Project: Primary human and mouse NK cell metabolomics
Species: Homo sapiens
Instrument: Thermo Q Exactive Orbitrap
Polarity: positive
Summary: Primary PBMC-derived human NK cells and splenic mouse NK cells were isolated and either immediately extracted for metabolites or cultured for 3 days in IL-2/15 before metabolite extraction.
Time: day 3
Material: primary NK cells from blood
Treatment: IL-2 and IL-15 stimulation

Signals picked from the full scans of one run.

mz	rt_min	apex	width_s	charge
406.775	15.99	9.1e3	20	-
488.760	15.99	8.9e3	20	-
80.954	15.99	8.1e3	21	-
164.897	15.99	5.8e3	20	-
177.127	15.99	4.3e3	194	-
282.839	16.04	1.0e5	24	-
96.928	16.04	9.3e4	17	-
198.922	16.04	9.0e4	24	-
338.805	16.04	5.6e4	20	-
421.172	16.04	3.0e4	38	1
284.837	16.04	2.2e4	24	-
460.743	16.04	2.0e4	20	-
200.921	16.04	1.0e4	20	-
140.917	16.04	1.0e4	27	-
277.094	16.04	9.7e3	24	-
582.707	16.04	8.6e3	14	-
250.037	16.04	8.1e3	24	-
804.600	16.04	7.2e3	14	-
742.600	16.04	6.9e3	14	-
398.878	16.04	6.5e3	27	-
424.281	16.04	6.3e3	34	-
194.877	16.04	6.3e3	14	-
229.199	16.04	5.7e3	165	-
351.131	16.04	5.5e3	31	-
112.108	16.04	5.3e3	87	-
481.719	16.04	5.2e3	14	-
766.644	16.04	5.1e3	14	-
172.919	16.04	4.7e3	17	-
254.044	16.04	4.1e3	20	-
327.007	16.04	3.6e3	90	-
298.813	16.10	1.1e5	20	-
138.919	16.10	6.9e4	24	-
216.867	16.10	6.7e4	20	-
314.787	16.10	4.7e4	14	-
354.779	16.10	4.6e4	17	-
420.750	16.10	3.3e4	20	-
300.811	16.10	3.1e4	20	-
232.841	16.10	3.1e4	14	-
332.161	16.10	2.5e4	31	-
436.724	16.10	2.5e4	14	-
160.967	16.10	2.4e4	27	-
558.663	16.10	2.1e4	14	-
370.753	16.10	2.0e4	14	-
316.785	16.10	1.8e4	14	-
180.871	16.10	1.7e4	20	-
356.777	16.10	1.6e4	14	-
398.769	16.10	1.5e4	14	-
476.717	16.10	1.5e4	14	-
218.866	16.10	1.5e4	17	-
232.040	16.10	1.4e4	27	-
482.751	16.10	1.4e4	17	-
520.708	16.10	1.3e4	14	-
422.749	16.10	1.2e4	17	-
498.724	16.10	1.2e4	14	-
492.690	16.10	1.1e4	14	-
276.831	16.10	1.1e4	14	-
478.715	16.10	1.1e4	14	-
288.006	16.10	9.8e3	20	-
234.839	16.10	9.6e3	14	-
620.663	16.10	9.6e3	14	-
438.723	16.10	9.4e3	14	-
598.653	16.10	8.8e3	14	-
560.660	16.10	8.7e3	14	-
560.724	16.10	8.5e3	14	-
598.681	16.10	8.5e3	14	-
682.662	16.10	7.7e3	14	-
184.073	16.10	7.2e3	124	-
544.751	16.10	6.8e3	14	-
266.151	16.10	6.5e3	24	-
260.857	16.10	6.5e3	17	-
704.645	16.10	6.5e3	14	-
522.705	16.10	5.0e3	14	-
666.688	16.10	4.9e3	14	-
283.972	16.10	4.4e3	17	-
384.793	16.10	4.0e3	17	-
118.061	16.16	1.7e4	34	-
340.803	16.16	1.6e4	20	-
382.795	16.16	1.4e4	20	-
466.777	16.16	8.8e3	20	-
356.803	16.16	5.6e3	14	-
340.347	16.16	5.1e3	62	-
484.749	16.16	4.6e3	14	-
393.285	16.16	3.8e3	77	-
322.831	16.22	6.0e4	27	-
526.715	16.22	2.2e4	24	-
324.829	16.22	1.1e4	24	-
218.891	16.22	1.1e4	24	-
422.776	16.22	6.2e3	17	-
688.671	16.22	5.7e3	17	-
306.857	16.27	5.5e4	17	-
566.706	16.27	8.2e3	24	-
340.830	16.27	7.0e3	24	-
234.870	16.27	6.6e3	20	-
202.891	16.27	6.3e3	24	-
190.012	16.27	4.4e3	28	-
250.891	16.32	9.0e4	21	-
184.920	16.32	3.7e4	17	-
372.829	16.32	3.5e4	14	-
412.821	16.32	2.1e4	14	-
202.918	16.32	2.1e4	21	-
242.910	16.32	1.5e4	17	-
209.068	16.32	1.4e4	52	-
324.857	16.32	1.0e4	17	-
218.042	16.32	9.4e3	45	-
390.829	16.32	8.7e3	17	-
196.938	16.32	7.0e3	28	-
252.889	16.32	7.0e3	14	-
180.904	16.32	6.2e3	17	-
224.912	16.32	5.9e3	14	-
178.903	16.32	4.8e3	27	-
155.081	16.32	4.0e3	49	-
139.086	16.32	3.8e3	38	-
290.883	16.39	6.9e4	21	-
356.855	16.39	3.9e4	17	-
396.847	16.39	2.3e4	17	-
462.819	16.39	1.3e4	21	-
218.895	16.39	1.2e4	21	-
284.867	16.39	1.0e4	17	-
242.878	16.39	5.8e3	107	-
202.885	16.39	5.7e3	24	-
175.148	16.39	5.0e3	94	-
354.209	16.39	3.7e3	35	-
146.165	16.39	3.6e3	28	-
89.071	16.39	3.0e3	70	-
480.818	16.44	9.8e3	32	-
502.811	16.44	8.2e3	18	-
586.783	16.44	7.1e3	53	-
652.754	16.44	6.6e3	39	-
121.966	16.44	6.3e3	159	-
568.782	16.44	6.3e3	18	-
171.101	16.44	4.1e3	28	-
195.138	16.44	3.1e3	24	-
340.881	16.50	6.4e4	49	-
213.094	16.50	2.7e4	87	-
164.930	16.50	2.3e4	160	-
446.845	16.50	2.2e4	42	-
374.856	16.50	1.5e4	73	-
546.790	16.50	1.1e4	28	-
402.881	16.50	9.1e3	39	-
193.158	16.50	7.6e3	62	-
357.988	16.50	6.4e3	76	-
440.827	16.50	5.6e3	35	-
692.746	16.50	4.3e3	18	-
128.947	16.50	3.9e3	56	-
200.128	16.50	3.9e3	97	-
170.081	16.50	3.7e3	131	-
137.071	16.50	3.5e3	24	-
392.855	16.50	3.2e3	18	-
486.837	16.56	1.1e4	32	-
552.809	16.56	1.1e4	28	-
570.808	16.56	8.1e3	49	-
424.863	16.56	8.1e3	39	-
332.900	16.56	6.4e3	80	-
128.958	16.56	5.5e3	56	-
423.960	16.56	5.2e3	42	-
183.138	16.56	4.4e3	180	-
314.902	16.56	4.4e3	42	-
168.946	16.62	6.8e4	107	-
292.908	16.62	4.3e4	111	1
268.893	16.62	3.3e4	128	-
380.874	16.62	3.3e4	49	-
252.025	16.62	1.2e4	166	-
318.899	16.62	1.0e4	56	-
286.928	16.62	8.0e3	70	-
212.077	16.62	7.9e3	76	-
362.022	16.62	6.6e3	97	-
360.322	16.62	6.0e3	97	-
317.996	16.62	6.0e3	124	-
381.296	16.62	5.1e3	110	-
592.801	16.62	5.0e3	21	-
676.770	16.62	4.8e3	28	-
388.850	16.62	4.4e3	100	-
424.850	16.62	4.4e3	14	-
296.917	16.62	4.2e3	21	-
135.076	16.62	3.5e3	42	-
143.070	16.62	3.5e3	49	-
358.879	16.68	2.5e4	63	1
186.912	16.68	2.0e4	107	-
464.843	16.68	1.5e4	45	-
226.904	16.68	1.5e4	80	-
398.871	16.68	1.3e4	76	-
187.945	16.68	1.2e4	207	-
296.051	16.68	9.8e3	121	-
208.939	16.68	8.7e3	56	-
530.813	16.68	8.4e3	52	-
414.848	16.68	7.5e3	73	-
266.896	16.68	6.7e3	100	-
122.081	16.68	6.1e3	134	-
128.948	16.68	6.0e3	56	-
332.868	16.68	5.8e3	69	-
148.071	16.68	5.6e3	111	-
212.127	16.68	5.3e3	97	-
334.864	16.68	4.8e3	90	-
402.015	16.68	4.4e3	21	-
203.072	16.68	3.6e3	97	-
83.086	16.68	3.3e3	32	-
226.936	16.74	4.8e4	156	-
308.885	16.74	1.8e4	114	-
636.778	16.74	5.7e3	49	-
176.122	16.74	4.1e3	80	-
